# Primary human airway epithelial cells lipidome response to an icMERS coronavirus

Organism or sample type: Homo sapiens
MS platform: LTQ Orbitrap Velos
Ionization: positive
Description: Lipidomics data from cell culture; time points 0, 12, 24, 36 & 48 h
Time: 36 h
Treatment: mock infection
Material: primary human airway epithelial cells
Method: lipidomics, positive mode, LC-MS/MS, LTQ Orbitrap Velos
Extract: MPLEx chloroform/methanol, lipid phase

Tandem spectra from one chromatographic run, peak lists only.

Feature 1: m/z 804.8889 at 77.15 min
184.0737/100
804.8961/62
300.3265/48
356.3898/22
296.3318/14
185.0774/11
338.3791/11
125.0004/8
786.8870/7
282.3175/6
340.3931/5
310.3472/5
186.0788/5
261.2576/3
352.3926/3
400.8662/3
167.1715/3
415.4650/3

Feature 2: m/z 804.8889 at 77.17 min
356.3738/100
786.8541/14
300.3627/7
787.8134/6
761.5992/5
746.7799/4
745.9160/3
680.7081/3
357.2411/3

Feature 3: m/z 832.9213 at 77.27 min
184.0736/100
832.9279/28
300.3264/25
338.3788/22
185.0769/14
356.3891/7
296.3312/6
125.0003/6
328.3593/6
272.2950/5
814.9059/5
282.3159/4
744.8365/3
352.3907/2
310.3477/2
324.3631/2

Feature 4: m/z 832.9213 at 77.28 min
300.2941/100
814.9633/20
815.8953/7
184.0074/7
356.1206/7
772.8008/6
355.1598/6
744.9608/4
282.2672/4
773.7380/4
702.9286/3
660.8708/2
745.6910/2

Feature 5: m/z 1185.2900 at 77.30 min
1168.3691/100
1167.5345/91
580.4480/39
624.8029/36
1060.0897/22
1150.1329/22
568.6461/21
647.3292/20
1183.3033/20
1073.4249/19
1127.0452/19
932.9529/18
1166.5968/16
1150.8956/16
623.9581/15
342.2649/14
687.7723/14
939.0973/14

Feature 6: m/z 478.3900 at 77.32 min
419.8527/100
322.9149/38
360.8391/28
304.9044/13
418.8561/13
437.8630/5
394.8469/4
436.8575/3
167.9940/2
359.8441/2

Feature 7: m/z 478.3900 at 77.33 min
460.3430/100
461.3682/50
418.2293/45
419.0790/41
420.2630/35
436.3988/27
337.3905/13
435.2985/12
361.0612/11
434.3936/9
442.3160/9
462.4040/7
421.3436/7
443.4565/7
469.1703/7
451.3489/7
391.1848/7
358.4352/6

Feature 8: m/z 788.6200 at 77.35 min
184.0461/100
603.6157/27
770.8491/12
184.9632/8
730.7336/6
771.8535/4
647.7423/3
728.7423/3
524.4604/2
770.0815/2
186.0500/2

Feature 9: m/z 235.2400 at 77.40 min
118.1228/100
193.0207/5
207.0805/3
105.0335/3
179.1072/3

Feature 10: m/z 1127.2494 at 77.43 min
1109.2974/100
1068.1444/24
1110.3568/22
1092.2122/20
1067.1749/18
1064.9519/14
1097.3608/13
999.1494/13
1016.1792/11
1062.2437/11
1081.6514/10
1085.2148/10
420.4526/9
887.8585/9
929.8909/8
872.0017/8
824.9987/8
1040.1511/8

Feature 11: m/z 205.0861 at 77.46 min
135.1170/100
187.1111/54
149.0934/51
177.1259/51
114.0693/47
188.0743/44
134.0493/43
154.9780/40
142.0910/39

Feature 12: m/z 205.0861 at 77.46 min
149.1057/100
187.2003/34
145.1693/28
144.1884/26
188.2070/16
177.1492/12
147.1689/11
164.1060/8
169.1483/8
132.1714/6
178.0822/5
111.1262/5
85.0159/5
132.8302/4
169.8292/4
69.9934/4
202.8152/4
82.9632/3

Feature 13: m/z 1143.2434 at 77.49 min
1126.4844/100
1125.4199/31
1134.8644/16
1113.2883/15
1124.6427/8
1083.3336/8
596.9236/7
1107.3539/7
455.1608/6
808.7363/6
1099.1605/6
1108.4769/6
1081.2196/6
1098.1626/6
1132.3405/6
993.2068/5
881.4305/5
539.5986/5

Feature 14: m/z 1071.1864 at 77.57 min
1055.3009/100
1054.3386/23
1053.5367/8
1012.0023/6
849.8823/5
698.9012/5
1014.2421/5
898.8920/5
253.0492/4
1012.8546/4
789.8185/4
996.3231/3
768.8114/3
922.4800/3
867.8579/3
633.8697/3
589.7197/3
254.0826/3

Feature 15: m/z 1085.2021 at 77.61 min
1068.3071/100
1067.2686/96
1056.5229/18
1026.9716/18
1050.3723/13
1025.9656/12
941.0363/11
944.0686/8
1054.6835/8
957.4087/8
951.4480/8
1049.4961/8
1043.2090/8
987.2351/8
1048.2097/8
972.1321/7
544.7037/6
1028.6362/6

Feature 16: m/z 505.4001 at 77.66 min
487.4515/100
445.3224/48
488.2836/38
497.1012/18
357.2569/15
431.2386/12
364.4059/11
446.4767/10
343.2453/10
283.1252/9
417.4311/9
447.3491/9
375.1449/8
407.2725/7
404.2907/7
460.3068/6
496.3110/6
281.0905/6

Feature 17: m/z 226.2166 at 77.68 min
167.1778/100
166.1174/58
208.2103/37
100.1287/23
150.1916/22
168.0255/9
184.1570/8
155.1493/5
136.1229/4
182.1547/3
124.1213/3
190.1454/3
123.1406/3
152.1972/3
191.2337/3
180.2156/2

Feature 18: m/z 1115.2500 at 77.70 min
1097.2621/100
1098.2889/88
1055.0652/72
443.7722/32
1084.3107/30
830.6875/30
667.5189/29
965.6112/28
832.7952/24
1073.3823/23
638.3809/22
764.8896/22
1077.4075/22
1025.2246/22
998.6583/21
863.6616/20
528.4707/20
692.0527/19

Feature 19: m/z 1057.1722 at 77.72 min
1039.3534/100
997.0275/88
1040.2874/70
999.1111/29
1021.9684/25
685.3812/20
997.9781/19
969.3783/19
452.5321/17
422.3469/15
750.0161/15
885.4978/15
603.7070/14
300.2850/13
386.3516/13
1048.6166/13
871.0802/12
987.1935/12

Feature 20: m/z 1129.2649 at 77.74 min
1129.2629/100
1111.4603/13
946.1372/7
1043.9960/6
1005.1213/5
808.8290/4
1041.3706/4
448.5009/4
1099.2462/4
1112.3685/4
1052.3700/3
817.9467/3
1006.8861/3
979.0964/3
790.6217/3
795.8649/3
707.7594/3
501.7701/3

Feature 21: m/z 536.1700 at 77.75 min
299.0621/100
476.8709/90
415.0371/55
281.0515/51
417.8575/38
149.0451/36
359.0290/15
320.9197/15
451.8635/13
167.0555/13
503.1075/12
344.9764/10
223.0636/9
434.8610/8
358.8440/8
221.0846/8
322.9147/7
239.0948/6

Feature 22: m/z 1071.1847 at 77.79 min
1054.3035/100
1053.2570/50
1011.2682/7
1010.6512/6
774.9331/5
1035.2533/5
692.7023/4
587.0037/4
504.4168/4
923.7192/4
632.3346/4
1013.2167/4
461.5257/4
1040.4772/4
969.9513/3
1005.1451/3
559.5905/3
827.1237/3

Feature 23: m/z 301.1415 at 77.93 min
240.2546/100
241.2926/82
243.2450/41
284.2255/33
265.2268/19
242.2769/17
255.1039/16
273.3213/15
201.1803/14
257.2202/12
199.0433/12
225.1392/11
181.1272/11
227.2221/11
292.2372/10
217.1853/10
226.2131/8
260.0094/8

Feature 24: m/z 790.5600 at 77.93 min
184.0735/100
185.0772/21
186.0779/8
548.6107/3
282.3161/3
605.5487/2
338.3768/2
576.6462/2

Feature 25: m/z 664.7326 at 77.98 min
608.5107/100
646.8397/41
647.8523/32
607.6879/19
552.4497/12
609.2028/4
551.4796/3
629.6865/3

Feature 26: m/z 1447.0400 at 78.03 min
871.5693/100
872.6012/85
1429.7627/55
1428.8029/43
854.6454/41
853.6473/31
1386.6306/23
1401.0073/21
1387.6224/18
1163.3478/18
1430.7694/16
860.9609/15
900.6086/14
1321.4135/14
886.8798/14
807.9167/13
1051.0807/13
1371.8352/12

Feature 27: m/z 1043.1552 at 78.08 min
1026.2969/100
1025.1091/59
983.4200/23
985.1510/12
958.4525/11
997.2595/10
901.8519/10
1007.1074/10
999.7749/10
969.4890/10
984.1498/9
603.6600/9
889.0981/8
916.1589/8
636.6160/7
658.9113/7
955.3322/7
828.5906/6

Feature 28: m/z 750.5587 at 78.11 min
707.6359/100
595.7585/69
596.7523/65
390.3864/23
732.7812/16
626.7170/15
594.8115/14
412.2830/9
652.6587/7
609.8502/6
733.7373/6
587.6826/5
627.6601/5
459.5086/4
361.3972/4
364.3874/4
706.7136/4
387.3048/3

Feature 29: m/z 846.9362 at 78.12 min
846.9379/100
184.0736/42
356.3892/9
590.6597/6
185.0772/5
534.5989/3
828.9306/3
300.3250/2
124.9995/2
186.0773/1
340.3968/1
338.3795/1
310.3460/1

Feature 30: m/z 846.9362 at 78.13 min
828.9266/100
829.9510/71
661.7244/31
575.7227/29
547.6542/24
184.0541/24
787.7313/21
357.3372/19
577.6577/17
786.7697/14
788.8466/10
549.6359/10
534.9301/9
573.6548/9
590.8251/8
563.5828/8
440.7085/8
535.8556/8

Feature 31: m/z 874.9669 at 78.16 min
300.3351/100
575.6327/51
603.6658/29
858.0042/26
857.0714/23
577.6165/12
601.6077/11
689.8468/6
549.6619/4
839.9840/4
720.9838/4
790.7043/3
787.0023/3
815.7150/3
576.8281/3
573.5874/2
605.7333/2
789.6418/2

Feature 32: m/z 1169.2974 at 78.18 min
1151.2551/100
835.7527/40
1109.0558/31
1133.8003/26
1113.3057/24
825.9136/22
1152.4426/20
1123.4741/18
1009.4338/17
1082.0103/16
949.3944/13
1021.1360/13
754.0347/13
1097.0555/12
838.4581/12
1071.4819/11
528.9152/11
928.9996/9

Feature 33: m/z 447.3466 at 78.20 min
289.1173/100
141.0859/59
307.1372/25
85.0956/14
99.0842/11
148.9792/7
431.3033/4
429.3705/4

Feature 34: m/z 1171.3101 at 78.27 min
1171.3226/100
1153.4696/16
1111.9987/8
836.8661/8
1154.2733/6
1017.6510/6
648.9201/6
560.3599/6
808.7596/5
683.2776/4
919.8546/4
1051.5470/4
1070.7625/4
1041.1990/4
804.0059/4
549.7586/4
1013.0046/4
1106.5031/3

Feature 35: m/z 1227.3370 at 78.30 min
1210.4120/100
1209.3563/99
666.7627/47
892.8905/35
1171.6163/30
1032.7795/25
833.0931/23
1165.2291/21
650.7360/21
1211.5363/20
1144.4800/20
1167.2537/19
551.8314/19
1157.9913/18
326.3145/17
1140.4187/17
1214.7495/17
993.0648/16

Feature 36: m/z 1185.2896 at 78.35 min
1168.5070/100
1167.3633/33
1100.0765/15
1098.6310/13
395.3569/11
1153.3268/11
1083.6252/10
610.7838/10
518.6332/8
1097.4486/8
1101.3588/8
1084.2563/8
883.3822/7
837.8091/7
699.5002/7
1002.2122/6
914.1090/6
723.4308/6

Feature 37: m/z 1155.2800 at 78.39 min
1137.3661/100
1070.8397/18
1138.4673/17
1147.6143/16
968.2322/12
1099.4314/11
816.9873/11
566.6935/10
1082.0635/10
757.8301/9
871.0209/9
922.2471/9
1097.0365/9
778.2179/9
438.7686/9
1067.8066/9
1095.2544/8
1096.1774/8

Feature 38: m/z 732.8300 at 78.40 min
732.8325/100
184.0735/65

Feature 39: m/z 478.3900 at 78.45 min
419.8526/100
322.9150/34
360.8390/29
418.8555/16
304.9042/12
437.8647/4
359.8456/2
378.8472/2
337.2735/2
263.9030/2
102.1276/2

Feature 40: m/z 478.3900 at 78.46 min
460.4700/100
461.3205/63
418.1106/43
459.7652/31
419.0295/28
419.8613/27
361.0695/24
436.4442/19
433.3286/18
337.3341/16
391.3199/13
434.2228/12
435.3324/11
443.4763/10
421.2197/10
377.3100/9
437.2725/7
349.2841/6

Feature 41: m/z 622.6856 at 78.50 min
604.7760/100
605.7880/11
323.3445/7
562.3632/6
300.3758/6
267.3181/5
563.1486/5

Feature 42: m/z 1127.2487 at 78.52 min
1109.3862/100
1110.6080/77
1068.0195/46
1083.6644/22
1070.0485/20
1067.1219/16
1081.3608/16
1065.1799/15
401.3753/13
615.9079/13
995.2728/11
476.5124/11
1003.6622/9
1082.3585/9
1073.1327/9
437.5193/9
815.5736/8
707.8671/8

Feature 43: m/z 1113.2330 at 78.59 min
1095.1621/100
1055.2939/63
1096.0688/60
1054.0973/50
1052.9852/35
941.7760/30
1084.3856/29
768.8152/28
1011.1371/27
603.3093/26
792.7207/25
1069.7375/24
1052.3021/24
609.8490/23
1011.9719/23
1097.1495/19
764.5427/18
777.6633/18

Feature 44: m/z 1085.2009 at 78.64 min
1067.3613/100
1068.3514/94
1027.1945/35
576.7577/30
1025.1019/29
929.2987/23
1000.7173/23
1066.6880/22
832.6931/22
810.6335/21
1041.0620/20
1044.4912/19
1025.8774/19
1050.4856/18
498.4367/14
1039.3014/14
255.2714/13
1040.3350/13

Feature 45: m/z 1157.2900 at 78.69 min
1139.3300/100
808.7917/67
1127.4111/28
809.8728/28
1140.0070/24
829.0653/19
973.9425/19
782.8168/18
1116.6190/18
944.5007/18
1060.3228/18
1097.9543/17
1100.2511/17
1070.1536/17
650.5474/15
1072.0770/14
1054.7654/13
849.1973/13

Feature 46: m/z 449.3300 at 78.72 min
431.4084/100
389.2852/51
291.1065/44
290.1783/35
142.1283/35
141.1460/31
432.3434/21
289.2283/21
308.2686/19
413.3772/12
405.4341/11
407.2547/11
433.2458/11
391.3015/10
390.1781/10
142.9798/9
375.3159/8
392.2715/8

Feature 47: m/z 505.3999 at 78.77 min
487.3772/100
445.3532/38
488.2983/24
281.0999/14
446.1507/14
417.2361/12
497.0855/10
428.4084/10
431.3585/10
283.1278/8
469.4571/8
447.2273/8
462.9839/7
403.2110/7
463.7356/6
405.2950/6
479.1486/6
461.5208/6

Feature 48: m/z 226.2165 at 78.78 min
167.1098/100
166.0813/57
208.1588/29
209.2312/18
150.1225/18
141.1588/14
184.1645/13
168.0914/6
169.1886/3
182.1367/3
142.1203/3
183.2087/3
198.1615/3
123.1063/3
190.2030/2
138.1425/2
180.0888/2
140.0765/2

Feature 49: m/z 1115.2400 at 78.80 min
1097.2870/100
1055.3770/70
1098.3486/43
832.9061/42
1077.5786/37
1099.6117/33
931.7118/26
795.6465/26
1027.9773/26
1056.0736/24
805.2521/24
592.9347/21
749.4919/20
577.7028/19
446.2961/19
1081.4353/18
975.2220/18
783.2986/18

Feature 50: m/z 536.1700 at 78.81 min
299.0622/100
417.8578/69
149.0451/47
476.8709/46
281.0515/45
415.0371/34
344.9769/24
320.9197/24
167.0557/18
358.8442/17
359.0287/16
322.9151/12
392.8510/10
451.8631/10
223.0641/9
221.0847/9
302.9091/7
239.0957/7

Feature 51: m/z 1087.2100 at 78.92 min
1069.2026/100
1027.8433/60
1070.3221/58
1051.3322/27
832.0811/26
1042.5544/26
937.4171/20
1027.0043/20
804.5902/17
725.5989/16
934.1766/16
833.4404/15
939.1949/15
636.1674/14
906.0037/14
980.6769/13
812.8710/13
1024.3292/13

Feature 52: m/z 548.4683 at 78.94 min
530.5583/100
531.5549/40
475.3203/29
488.2234/22
489.1270/17
490.3019/9
485.1139/8
504.4688/7
264.3053/7
532.3762/6
503.3821/5
505.5252/5
428.4655/5
487.4582/5
518.4144/5
491.3234/5
513.3302/5
502.3111/5

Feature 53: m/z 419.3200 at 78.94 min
360.8393/100
149.0234/16
117.0700/13
378.8510/4
359.8357/4

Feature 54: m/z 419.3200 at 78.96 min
275.1211/100
127.1303/60
401.3170/50
297.1911/35
293.2572/23
359.2081/23
149.0132/20
85.1081/18
402.3726/15
221.2043/15
360.2271/11
345.2606/8
273.9622/7
289.2411/7
261.0868/7
361.1273/6
377.1891/6
384.3149/6

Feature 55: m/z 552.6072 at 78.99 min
534.7730/100
535.7330/64
496.4252/11
297.3661/8

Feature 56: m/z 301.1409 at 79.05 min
283.2149/100
241.1666/60
243.1410/30
282.2663/26
255.2952/21
245.0104/18
227.1913/16
284.3124/14
259.1638/13
197.1701/11
258.3217/11
242.2264/10
199.2424/10
257.1367/9
201.2029/8
195.2151/6
212.7633/6
173.1704/6

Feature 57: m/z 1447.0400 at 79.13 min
872.5640/100
1428.6812/72
853.6991/64
871.6310/49
1429.6978/31
1387.5984/23
1405.8271/21
843.4186/16
854.6042/15
900.5140/14
882.7239/12
1403.8280/12
873.3893/11
1393.1399/11
1386.8619/10
576.5983/10
774.7963/10
844.6965/10

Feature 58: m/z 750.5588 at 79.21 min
707.5824/100
732.5768/20
390.4182/17
412.4061/15
626.6480/14
609.7236/9
690.6041/9
387.1176/7
652.8152/6
587.7302/6
708.3286/6
361.3107/5
459.3261/4
733.5543/4
627.7554/4
676.2861/4
663.7169/3
691.7179/3

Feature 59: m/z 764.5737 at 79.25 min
184.0737/100
102.1280/49
185.0774/33
186.0782/26
164.0085/19
623.5043/17
462.1441/8
120.9656/8
389.1762/7
303.2842/7
283.0983/7
651.8286/6
464.5539/6
283.9651/6
339.8674/6
246.9911/6
132.0704/6
123.9650/5

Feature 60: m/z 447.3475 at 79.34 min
289.0679/100
141.0625/58
307.1674/27
85.0855/17
99.0978/15
149.0552/4
431.1711/4
429.3410/3
287.1095/2
